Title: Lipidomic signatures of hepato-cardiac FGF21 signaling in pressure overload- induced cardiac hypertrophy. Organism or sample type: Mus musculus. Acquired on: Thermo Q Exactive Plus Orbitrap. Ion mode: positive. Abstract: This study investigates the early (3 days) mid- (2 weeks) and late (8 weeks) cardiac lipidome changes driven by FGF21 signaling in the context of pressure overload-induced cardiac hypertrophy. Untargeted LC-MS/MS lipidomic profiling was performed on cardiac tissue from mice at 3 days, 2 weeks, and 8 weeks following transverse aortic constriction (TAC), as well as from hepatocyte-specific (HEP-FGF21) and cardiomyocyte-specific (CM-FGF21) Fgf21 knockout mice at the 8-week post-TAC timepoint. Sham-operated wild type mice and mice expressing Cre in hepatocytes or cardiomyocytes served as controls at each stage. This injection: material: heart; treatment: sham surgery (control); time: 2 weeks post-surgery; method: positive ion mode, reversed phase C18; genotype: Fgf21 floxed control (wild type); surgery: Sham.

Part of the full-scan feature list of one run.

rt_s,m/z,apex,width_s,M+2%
801,854.662,3.4e5,6,-
801,478.389,2.9e5,23,-
801,487.506,1.7e5,24,-
801,492.404,1.4e5,30,-
801,678.566,1.4e5,8,-
801,667.643,1.0e5,33,-
801,195.138,9.6e4,90,-
801,396.456,9.4e4,34,-
803,824.651,1.5e6,8,-
803,718.611,1.5e6,10,14
803,850.668,9.2e5,10,-
803,775.669,7.5e5,8,-
803,778.590,4.5e5,55,-
803,876.684,4.4e5,8,-
803,371.315,3.4e5,30,-
803,798.637,2.8e5,10,-
803,776.596,2.7e5,10,-
803,425.490,2.6e5,36,-
803,830.568,2.6e5,33,-
803,542.566,2.5e5,33,-
803,339.344,1.0e5,31,-
803,836.543,1.0e5,47,-
803,690.688,9.9e4,53,-
805,744.627,3.1e5,12,-
805,313.273,2.7e5,11,-
807,612.555,1.8e6,6,-
807,732.590,1.5e6,6,-
807,819.692,1.2e6,8,-
807,845.720,9.1e5,8,-
807,826.666,7.1e5,10,-
807,825.621,3.7e5,11,-
807,339.289,3.0e5,12,-
807,630.618,1.9e5,14,-
807,836.604,1.8e5,23,-
810,341.304,1.9e6,6,-
810,874.700,1.8e6,6,-
810,604.602,3.4e5,12,-
810,860.684,1.5e5,10,-
810,899.732,1.3e5,14,-
810,1189.764,1.2e5,10,-
810,668.619,1.1e5,50,-
810,183.101,1.0e5,308,-
812,808.623,9.0e5,6,-
812,424.487,8.3e5,36,-
812,838.629,7.7e5,12,-
812,839.698,5.0e5,8,-
812,818.605,3.6e5,10,-
812,764.640,2.9e5,8,-
812,601.519,1.4e5,12,-
812,543.569,9.4e4,32,-
814,848.615,7.7e5,6,-
814,846.621,2.8e5,14,-
814,872.637,1.1e5,20,-
815,866.663,7.1e5,8,-
815,337.273,6.6e5,10,-
815,892.678,6.1e5,10,-
815,762.637,1.8e5,12,-
815,460.269,9.9e4,50,-
818,664.588,2.1e6,6,-
818,758.606,2.1e6,8,-
818,800.617,9.2e5,8,-
818,796.583,6.8e5,6,-
818,638.608,2.6e5,14,-
818,626.608,2.6e5,8,-
818,728.595,2.4e5,10,-
818,346.222,1.6e5,184,-
818,756.636,1.5e5,46,-
818,742.620,8.9e4,60,-
820,721.719,2.1e6,6,-
820,678.651,2.1e6,6,-
820,868.679,1.7e6,10,14
820,746.608,1.1e6,8,-
820,744.591,1.6e5,22,-
820,845.673,7.8e4,15,-
820,611.628,7.5e4,40,-
822,824.616,1.1e6,6,-
822,851.636,2.7e5,12,-
822,811.667,2.7e5,6,-
822,865.649,9.2e4,11,-
823,909.708,8.6e5,5,20
823,904.679,4.6e5,7,-
823,732.627,1.7e5,16,-
823,849.680,1.5e5,5,-
823,748.682,1.1e5,10,-
824,669.542,3.3e5,16,-
824,706.634,3.0e5,16,-
824,596.609,2.4e5,40,-
824,692.617,2.0e5,16,-
824,522.597,1.0e5,46,-
824,628.551,9.8e4,15,-
824,710.519,9.3e4,63,-
824,170.096,8.5e4,265,-
826,833.710,1.6e6,7,11
826,859.738,6.0e5,4,-
826,826.630,2.8e5,8,-
826,902.699,2.0e5,7,-
826,840.645,1.7e5,8,-
826,900.717,1.3e5,7,-
826,690.604,1.3e5,5,-
826,298.346,7.9e4,16,-
827,830.663,1.4e6,8,14
827,804.648,6.7e5,8,-
827,858.637,4.2e5,4,-
827,721.507,4.2e5,20,-
827,654.567,1.4e5,6,-
827,894.695,1.2e5,9,-
828,680.703,1.1e6,9,10
828,832.621,1.0e6,4,-
828,593.598,8.8e5,11,-
828,808.622,7.8e5,5,-
828,638.656,6.3e5,65,-
828,694.719,5.8e5,9,-
828,651.651,2.7e5,8,-
828,876.685,1.8e5,6,-
828,707.491,1.8e5,37,-
828,473.265,1.7e5,74,-
830,862.632,2.8e5,5,-
831,666.640,1.0e6,5,-
831,778.554,1.3e5,49,-
831,589.567,1.2e5,66,-
831,860.637,8.1e4,11,-
832,708.512,7.9e5,37,-
832,694.496,2.0e5,32,-
832,880.679,1.2e5,6,-
832,626.647,1.0e5,63,-
832,213.190,8.7e4,11,-
833,695.703,1.2e6,4,-
833,640.625,1.1e6,8,-
833,709.719,1.1e6,4,-
833,666.652,8.1e5,7,-
833,652.636,4.8e5,4,-
833,736.543,3.9e5,39,-
833,211.193,2.6e5,15,-
833,740.641,1.9e5,10,-
833,798.636,8.4e4,8,-
833,824.650,7.6e4,11,-
836,758.607,1.9e6,8,-
836,732.591,1.6e6,8,-
836,798.683,1.6e6,8,-
836,776.653,1.5e6,13,13
836,596.598,9.2e5,8,-
836,802.670,8.6e5,11,14
836,820.665,5.5e5,7,-
836,780.589,2.6e5,9,-
836,852.687,2.1e5,11,-
836,834.636,2.1e5,8,-
836,227.206,1.2e5,12,-
836,685.436,8.6e4,13,-
836,446.274,7.5e4,27,-
838,721.719,1.7e6,9,-
838,624.640,1.4e6,42,-
838,735.734,1.2e6,5,-
838,692.667,1.1e6,9,-
838,656.595,7.6e5,9,-
838,693.687,5.0e5,9,-
838,838.632,3.4e5,7,-
838,639.659,2.5e5,42,-
838,779.594,2.2e5,57,-
838,792.672,1.8e5,7,-
838,676.672,1.7e5,63,-
838,625.632,1.0e5,15,-
840,918.694,8.8e5,9,-
840,856.679,7.2e5,9,-
840,804.705,5.1e5,5,-
840,680.480,4.8e5,60,-
840,737.547,2.0e5,39,-
840,551.632,1.7e5,62,-
840,162.128,7.8e4,65,-
841,722.528,1.5e6,37,13
841,841.715,8.6e5,7,-
841,354.279,1.8e5,8,-
841,610.625,1.8e5,45,-
841,537.535,6.8e5,65,-
841,760.622,6.2e5,6,-
841,640.587,4.4e5,5,-
841,854.700,1.3e5,8,-
841,746.642,1.1e5,8,-
841,582.593,1.1e5,64,-
841,176.139,9.4e4,65,-
843,184.073,1.1e6,8,-
843,828.683,5.5e5,7,-
843,873.752,4.8e5,5,-
843,902.732,1.4e5,5,-
843,854.658,1.2e5,5,-
844,786.640,1.9e6,5,-
844,818.663,1.5e6,9,-
844,772.624,1.4e6,5,-
844,785.619,1.0e6,5,-
844,666.603,4.4e5,11,-
844,784.622,2.8e5,14,-
844,774.634,2.4e5,7,-
844,814.670,1.3e5,5,-
844,540.535,1.3e5,47,-
846,550.628,4.3e5,68,-
846,580.602,3.9e5,5,-
846,575.503,3.0e5,5,-
846,677.675,8.9e4,56,-
848,706.682,1.9e6,4,-
848,670.611,1.5e6,6,-
848,707.702,1.0e6,4,-
848,692.666,8.1e5,8,-
848,894.694,4.6e5,9,-
848,874.653,2.1e5,18,-
848,180.138,1.5e5,146,-
848,176.128,1.2e5,183,-
848,374.341,1.1e5,115,-
848,866.660,9.9e4,12,-
850,654.639,4.9e5,7,-
850,816.651,2.4e5,16,-
850,920.710,1.2e5,9,-
850,372.238,8.9e4,33,-
850,475.288,8.3e4,24,-
850,812.698,2.1e6,5,-
850,1054.783,3.4e5,6,-
850,828.648,3.3e5,7,-
850,651.535,2.5e5,8,-
850,1141.888,1.9e5,6,-
850,632.635,1.8e5,8,-
850,306.279,1.5e5,5,-
850,283.175,1.3e5,314,-
850,1076.763,1.2e5,5,-
850,156.138,1.2e5,260,-
850,1113.858,1.1e5,5,-
850,316.211,9.3e4,73,-
850,728.604,8.8e4,7,-
850,840.644,8.6e4,15,-
852,802.633,6.4e5,9,-
852,577.520,1.9e5,5,-
852,610.613,1.1e5,9,-
852,1171.864,8.3e4,5,-
852,770.651,8.1e4,45,-
852,928.762,8.0e4,5,-
853,852.648,9.3e5,6,-
853,878.664,1.7e5,4,-
853,896.711,1.4e5,19,-
853,874.630,1.3e5,4,-
853,198.149,7.9e4,293,-
854,735.735,2.0e6,4,-
854,670.613,1.7e6,4,-
854,749.750,1.6e6,4,-
854,706.683,1.3e6,4,-
854,707.703,6.7e5,4,-
854,692.667,6.6e5,5,-
854,757.722,4.7e5,4,-
855,892.677,1.5e5,8,-
856,818.720,7.1e5,6,-
856,839.699,1.8e5,5,-
856,764.524,1.4e5,6,-
856,385.273,8.8e4,8,-
857,656.583,3.7e5,5,-
857,698.630,2.0e5,5,-
858,828.649,5.2e5,5,-
858,269.226,4.6e5,5,-
858,196.133,1.2e5,261,-
859,682.599,7.8e5,4,-
859,650.646,6.1e5,4,-
859,724.646,3.6e5,4,-
859,1197.880,2.3e5,4,-
859,1074.789,9.4e4,6,-
860,708.615,1.4e6,5,-
860,750.661,6.7e5,5,-
860,851.698,3.7e5,7,-
860,882.709,3.5e5,6,-
860,792.708,3.0e5,6,-
860,736.646,2.7e5,7,-
860,832.679,2.6e5,12,-
860,778.693,2.5e5,6,-
860,868.693,2.5e5,4,-
860,846.638,2.3e5,4,-
860,793.613,1.6e5,4,-
860,911.758,1.4e5,8,-
860,912.745,1.2e5,5,-
861,624.630,8.9e5,5,-
861,734.630,5.7e5,5,-
861,776.677,2.5e5,5,-
861,768.671,7.6e4,5,-
862,858.695,2.5e5,13,-
864,668.655,1.3e6,7,-
864,577.519,8.5e5,7,-
864,662.645,6.3e5,5,-
864,644.634,2.9e5,5,-
864,1033.744,2.5e5,5,-
864,400.269,9.8e4,74,-
864,694.682,1.3e6,4,-
864,1028.789,6.3e5,7,-
864,680.666,5.4e5,4,-
864,1117.888,2.7e5,8,-
864,153.138,1.6e5,278,-
864,575.503,1.5e5,8,-
864,690.637,1.4e5,6,-
866,835.599,1.1e6,7,-
866,1030.782,9.2e5,7,-
866,817.609,7.6e5,6,-
866,651.535,6.1e5,7,-
866,786.637,4.2e5,8,23
866,778.590,3.5e5,7,-
866,282.279,3.1e5,8,-
866,406.279,3.0e5,47,-
866,388.269,2.8e5,55,-
866,603.534,2.7e5,7,-
866,402.285,2.1e5,86,-
866,404.264,2.1e5,76,-
866,826.711,2.1e5,9,-
866,842.663,1.9e5,8,-
866,158.154,1.8e5,176,-
866,378.248,1.7e5,84,-
866,420.295,1.7e5,43,-
866,416.300,1.6e5,80,-
866,434.311,1.6e5,67,-
866,222.149,1.5e5,169,-
866,386.253,1.4e5,41,-
866,448.327,1.3e5,47,-
866,362.217,1.3e5,105,-
866,408.295,1.3e5,40,-
866,430.316,1.2e5,76,-
866,518.332,1.1e5,37,-
866,478.337,1.1e5,29,-
866,488.322,1.1e5,76,-
866,502.374,1.1e5,54,-
866,576.374,1.1e5,24,-
866,520.348,1.0e5,72,-
866,458.311,1.0e5,76,-
866,402.248,1.0e5,163,-
866,601.520,1.0e5,31,-
866,182.190,9.6e4,64,-
866,348.201,9.5e4,34,-
866,274.164,9.5e4,81,-
866,476.285,9.4e4,22,-
866,516.353,9.4e4,35,-
866,502.337,9.4e4,55,-
866,272.185,8.9e4,55,-
866,184.169,8.8e4,54,-
866,298.346,8.7e4,29,-
866,414.285,8.6e4,61,-
866,171.101,8.1e4,12,-
866,472.327,7.9e4,38,-
866,187.061,7.8e4,31,-
866,532.385,7.7e4,12,-
866,256.299,7.5e4,41,-
866,304.175,7.5e4,13,-
868,795.629,1.8e6,6,-
868,812.658,1.3e6,7,-
868,625.631,4.0e5,6,-
868,854.702,4.0e5,6,-
868,645.488,3.4e5,6,-
868,418.279,2.4e5,76,-
868,360.238,2.3e5,84,-
868,374.253,2.3e5,69,-
868,804.685,2.2e5,10,-
868,884.710,2.2e5,12,-
868,830.699,2.1e5,10,-
868,376.232,1.6e5,107,-
868,300.201,1.6e5,324,-
868,460.327,1.6e5,58,-
868,450.306,1.5e5,41,-
868,529.440,1.5e5,24,-
868,394.280,1.4e5,38,-
868,504.353,1.3e5,43,-
868,546.400,1.3e5,125,-
868,460.290,1.2e5,39,-
868,444.295,1.1e5,105,-
868,464.322,1.1e5,60,-
868,430.280,1.1e5,74,-
868,180.102,1.0e5,164,-
868,446.275,9.5e4,37,-
868,420.259,9.4e4,165,-
868,904.759,8.9e4,7,-
868,302.196,8.8e4,180,-
868,244.190,8.6e4,50,-
868,546.364,8.3e4,17,-
868,400.306,8.1e4,28,-
868,486.343,7.9e4,33,-
868,617.467,7.7e4,26,-
870,695.504,6.0e5,6,-
870,344.243,1.6e5,76,-
870,372.274,1.1e5,108,-
872,362.253,1.6e5,158,-
872,258.279,1.4e5,114,-
872,668.619,1.1e5,9,-
872,284.331,9.7e4,74,-
873,225.209,4.4e5,29,-
873,211.193,4.0e5,28,-
873,239.225,1.9e5,12,-
873,1173.879,1.6e5,4,-
873,320.206,1.3e5,76,-
873,812.697,1.1e5,9,-
873,252.228,8.2e4,25,-
873,854.745,7.7e4,6,-
874,786.661,1.7e5,5,-
874,213.190,1.4e5,28,-
874,930.813,1.0e5,9,-
874,888.766,8.9e4,9,-
874,238.212,7.4e4,25,-
875,227.206,1.5e5,32,-
875,348.238,1.4e5,182,-
875,781.614,7.5e4,5,-
876,638.645,4.9e5,4,-
876,392.264,1.4e5,74,-
876,1199.894,1.3e5,5,-
876,376.269,1.3e5,74,-
